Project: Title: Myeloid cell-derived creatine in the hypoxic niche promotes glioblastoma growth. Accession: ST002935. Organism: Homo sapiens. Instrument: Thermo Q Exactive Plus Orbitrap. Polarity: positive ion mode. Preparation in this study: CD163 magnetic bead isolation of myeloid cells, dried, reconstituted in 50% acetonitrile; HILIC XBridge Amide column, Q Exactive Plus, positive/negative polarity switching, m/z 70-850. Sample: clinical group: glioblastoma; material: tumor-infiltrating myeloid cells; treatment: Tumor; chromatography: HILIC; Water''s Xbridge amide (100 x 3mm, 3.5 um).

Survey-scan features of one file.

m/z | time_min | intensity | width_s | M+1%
82.042 | 11.06 | 3.1e4 | 82 | -
260.845 | 11.06 | 2.8e4 | 38 | -
134.071 | 11.06 | 2.2e4 | 32 | -
264.886 | 11.06 | 2.0e4 | 28 | -
354.012 | 11.09 | 6.2e4 | 8 | -
242.879 | 11.09 | 3.4e4 | 42 | -
162.076 | 11.09 | 3.1e4 | 12 | -
310.848 | 11.09 | 1.7e4 | 16 | -
83.058 | 11.13 | 6.5e4 | 20 | -
159.168 | 11.13 | 3.9e4 | 85 | -
198.862 | 11.13 | 1.9e4 | 14 | -
62.982 | 11.16 | 2.5e5 | 20 | -
179.994 | 11.16 | 3.1e4 | 83 | -
349.017 | 11.16 | 2.7e4 | 12 | -
160.116 | 11.16 | 2.1e4 | 66 | -
87.055 | 11.16 | 1.9e4 | 74 | -
390.011 | 11.19 | 2.8e4 | 66 | -
182.092 | 11.19 | 2.5e4 | 16 | -
214.836 | 11.19 | 2.4e4 | 28 | -
247.240 | 11.19 | 2.1e4 | 72 | -
401.974 | 11.19 | 1.6e4 | 16 | -
197.001 | 11.23 | 9.0e4 | 10 | -
238.027 | 11.23 | 2.7e4 | 20 | -
128.082 | 11.23 | 2.3e4 | 70 | -
242.905 | 11.23 | 2.3e4 | 46 | -
302.842 | 11.23 | 2.0e4 | 50 | -
323.002 | 11.23 | 1.8e4 | 22 | -
93.045 | 11.23 | 1.7e4 | 48 | -
136.940 | 11.26 | 1.5e5 | 93 | -
266.866 | 11.26 | 2.1e4 | 30 | -
154.097 | 11.26 | 1.6e4 | 14 | -
258.237 | 11.29 | 6.6e4 | 85 | -
437.043 | 11.29 | 3.0e4 | 50 | -
164.082 | 11.29 | 2.0e4 | 12 | -
306.264 | 11.29 | 1.9e4 | 30 | -
83.057 | 11.33 | 4.8e4 | 20 | -
140.071 | 11.33 | 1.5e4 | 62 | -
418.945 | 11.36 | 3.8e4 | 44 | -
194.873 | 11.36 | 2.4e4 | 48 | -
195.113 | 11.36 | 2.4e4 | 80 | -
306.884 | 11.36 | 2.1e4 | 22 | -
244.884 | 11.36 | 1.8e4 | 38 | -
83.052 | 11.36 | 1.5e4 | 14 | -
77.071 | 11.39 | 7.3e4 | 30 | -
109.076 | 11.39 | 2.9e4 | 89 | -
215.256 | 11.39 | 2.4e4 | 62 | -
440.926 | 11.39 | 2.1e4 | 32 | -
174.128 | 11.39 | 1.9e4 | 22 | -
80.032 | 11.39 | 1.2e4 | 10 | -
298.186 | 11.42 | 2.3e4 | 26 | -
258.218 | 11.42 | 2.3e4 | 18 | -
328.866 | 11.42 | 2.3e4 | 40 | -
166.055 | 11.42 | 1.6e4 | 26 | -
276.818 | 11.42 | 1.6e4 | 20 | -
365.157 | 11.42 | 1.5e4 | 32 | -
118.123 | 11.42 | 1.4e4 | 20 | -
381.992 | 11.42 | 1.3e4 | 10 | -
179.064 | 11.46 | 2.2e4 | 10 | -
768.119 | 11.46 | 2.1e4 | 14 | -
132.097 | 11.46 | 2.1e4 | 26 | -
208.133 | 11.46 | 1.6e4 | 52 | -
494.890 | 11.46 | 1.5e4 | 18 | -
318.948 | 11.46 | 1.4e4 | 16 | -
124.087 | 11.49 | 1.6e5 | 236 | -
150.058 | 11.49 | 1.2e5 | 87 | -
348.070 | 11.49 | 5.0e4 | 14 | -
89.071 | 11.49 | 3.4e4 | 54 | -
136.914 | 11.49 | 3.0e4 | 74 | -
132.085 | 11.49 | 2.4e4 | 18 | -
151.087 | 11.49 | 2.3e4 | 83 | -
414.966 | 11.49 | 1.7e4 | 36 | -
596.436 | 11.49 | 1.7e4 | 12 | -
96.922 | 11.52 | 1.6e5 | 89 | -
98.919 | 11.52 | 5.9e4 | 78 | -
99.055 | 11.52 | 3.4e4 | 82 | -
64.018 | 11.52 | 2.4e4 | 14 | -
436.319 | 11.52 | 2.3e4 | 20 | -
154.880 | 11.52 | 2.1e4 | 62 | -
196.118 | 11.52 | 2.0e4 | 60 | -
138.906 | 11.52 | 1.8e4 | 58 | -
183.124 | 11.52 | 1.7e4 | 16 | -
228.813 | 11.52 | 1.7e4 | 46 | -
230.175 | 11.52 | 1.5e4 | 20 | -
345.231 | 11.52 | 1.4e4 | 18 | -
282.026 | 11.52 | 1.2e4 | 10 | -
220.915 | 11.52 | 1.2e4 | 14 | -
247.167 | 11.56 | 7.7e4 | 87 | -
183.061 | 11.56 | 5.8e4 | 74 | -
395.966 | 11.56 | 2.3e4 | 32 | -
91.095 | 11.56 | 2.0e4 | 40 | -
139.050 | 11.56 | 1.9e4 | 10 | -
283.175 | 11.56 | 1.8e4 | 48 | -
194.129 | 11.56 | 1.8e4 | 32 | -
401.974 | 11.56 | 1.4e4 | 18 | -
218.860 | 11.59 | 3.4e4 | 68 | -
405.210 | 11.59 | 2.1e4 | 83 | -
185.128 | 11.59 | 1.8e4 | 44 | -
98.060 | 11.59 | 1.5e4 | 18 | -
189.173 | 11.59 | 1.4e4 | 24 | -
162.899 | 11.66 | 4.3e4 | 76 | -
625.114 | 11.66 | 2.9e4 | 8 | -
178.925 | 11.66 | 2.9e4 | 58 | -
208.075 | 11.66 | 2.4e4 | 76 | -
153.066 | 11.66 | 2.4e4 | 14 | -
115.063 | 11.66 | 2.3e4 | 80 | -
197.128 | 11.66 | 1.9e4 | 34 | -
260.222 | 11.66 | 1.9e4 | 24 | -
156.877 | 11.66 | 1.8e4 | 34 | -
416.965 | 11.66 | 1.3e4 | 12 | -
160.133 | 11.66 | 1.2e4 | 16 | -
286.240 | 11.66 | 1.0e4 | 24 | -
140.082 | 11.69 | 2.9e4 | 82 | -
127.123 | 11.69 | 2.9e4 | 38 | -
212.839 | 11.69 | 2.2e4 | 56 | -
137.059 | 11.69 | 2.0e4 | 36 | -
196.126 | 11.69 | 1.9e4 | 14 | -
142.123 | 11.69 | 1.9e4 | 50 | -
321.131 | 11.69 | 1.9e4 | 66 | -
398.241 | 11.69 | 1.6e4 | 28 | -
234.891 | 11.69 | 1.4e4 | 24 | -
190.107 | 11.69 | 1.3e4 | 22 | -
133.076 | 11.72 | 1.5e4 | 14 | -
250.177 | 11.72 | 1.4e4 | 20 | -
416.946 | 11.76 | 5.8e4 | 42 | -
396.963 | 11.76 | 5.4e4 | 36 | -
184.045 | 11.76 | 4.4e4 | 60 | -
110.060 | 11.76 | 3.0e4 | 80 | -
430.923 | 11.76 | 2.4e4 | 38 | -
204.087 | 11.76 | 1.3e4 | 34 | -
392.967 | 11.79 | 1.4e5 | 36 | -
390.988 | 11.79 | 1.0e5 | 36 | -
392.984 | 11.79 | 8.7e4 | 36 | 21
414.949 | 11.79 | 8.2e4 | 42 | -
436.931 | 11.79 | 4.0e4 | 54 | -
372.038 | 11.79 | 3.8e4 | 38 | -
438.928 | 11.79 | 3.4e4 | 50 | -
405.958 | 11.79 | 3.0e4 | 10 | -
452.905 | 11.79 | 2.6e4 | 34 | -
389.984 | 11.79 | 2.4e4 | 8 | -
80.037 | 11.79 | 2.0e4 | 30 | -
189.123 | 11.79 | 1.8e4 | 10 | -
454.902 | 11.79 | 1.7e4 | 20 | -
207.113 | 11.79 | 1.4e4 | 16 | -
394.964 | 11.82 | 7.7e4 | 42 | -
368.002 | 11.82 | 6.3e4 | 12 | -
167.048 | 11.82 | 4.4e4 | 76 | -
383.976 | 11.82 | 4.1e4 | 12 | -
664.115 | 11.82 | 2.7e4 | 8 | -
123.941 | 11.82 | 2.0e4 | 34 | -
412.970 | 11.82 | 1.9e4 | 36 | -
210.847 | 11.82 | 1.7e4 | 28 | -
153.065 | 11.82 | 1.7e4 | 14 | -
154.097 | 11.82 | 1.6e4 | 18 | -
190.144 | 11.82 | 1.5e4 | 26 | -
259.060 | 11.82 | 1.4e4 | 22 | -
290.233 | 11.86 | 2.3e4 | 28 | -
171.076 | 11.86 | 2.0e4 | 30 | -
294.929 | 11.86 | 2.0e4 | 18 | -
200.111 | 11.86 | 1.3e4 | 14 | -
229.199 | 11.86 | 1.2e4 | 18 | -
351.158 | 11.89 | 3.2e4 | 46 | -
134.071 | 11.89 | 1.8e4 | 28 | -
180.044 | 11.89 | 1.7e4 | 40 | -
447.347 | 11.92 | 2.8e4 | 26 | -
263.205 | 11.92 | 1.8e4 | 34 | -
83.063 | 11.96 | 5.3e4 | 40 | -
257.933 | 11.96 | 3.7e4 | 14 | -
224.088 | 11.96 | 3.2e4 | 62 | -
178.123 | 11.96 | 3.0e4 | 85 | -
238.853 | 11.96 | 2.8e4 | 14 | -
201.026 | 11.96 | 1.9e4 | 72 | -
79.042 | 11.96 | 1.9e4 | 76 | -
132.085 | 11.96 | 1.8e4 | 22 | -
151.062 | 11.96 | 1.8e4 | 12 | -
91.095 | 11.96 | 1.8e4 | 18 | -
118.076 | 11.96 | 1.2e4 | 12 | -
244.884 | 11.96 | 1.1e4 | 18 | -
405.985 | 11.96 | 1.0e4 | 16 | -
161.092 | 11.99 | 1.9e4 | 42 | -
278.872 | 11.99 | 1.6e4 | 18 | -
86.071 | 11.99 | 1.5e4 | 26 | -
214.836 | 11.99 | 1.3e4 | 20 | -
214.180 | 11.99 | 1.2e4 | 10 | -
154.885 | 11.99 | 1.1e4 | 18 | -
180.894 | 12.02 | 8.8e4 | 14 | -
158.912 | 12.02 | 8.7e4 | 14 | -
140.002 | 12.02 | 8.7e4 | 89 | -
196.868 | 12.02 | 8.3e4 | 14 | -
183.965 | 12.02 | 5.9e4 | 14 | -
174.886 | 12.02 | 4.4e4 | 12 | -
164.921 | 12.02 | 3.8e4 | 14 | -
199.939 | 12.02 | 3.3e4 | 16 | -
254.827 | 12.02 | 3.1e4 | 14 | -
142.939 | 12.02 | 3.0e4 | 14 | -
247.004 | 12.02 | 2.0e4 | 12 | -
212.843 | 12.02 | 1.9e4 | 12 | -
389.257 | 12.02 | 1.9e4 | 50 | -
183.124 | 12.02 | 1.8e4 | 22 | -
278.862 | 12.02 | 1.7e4 | 10 | -
82.026 | 12.02 | 1.3e4 | 22 | -
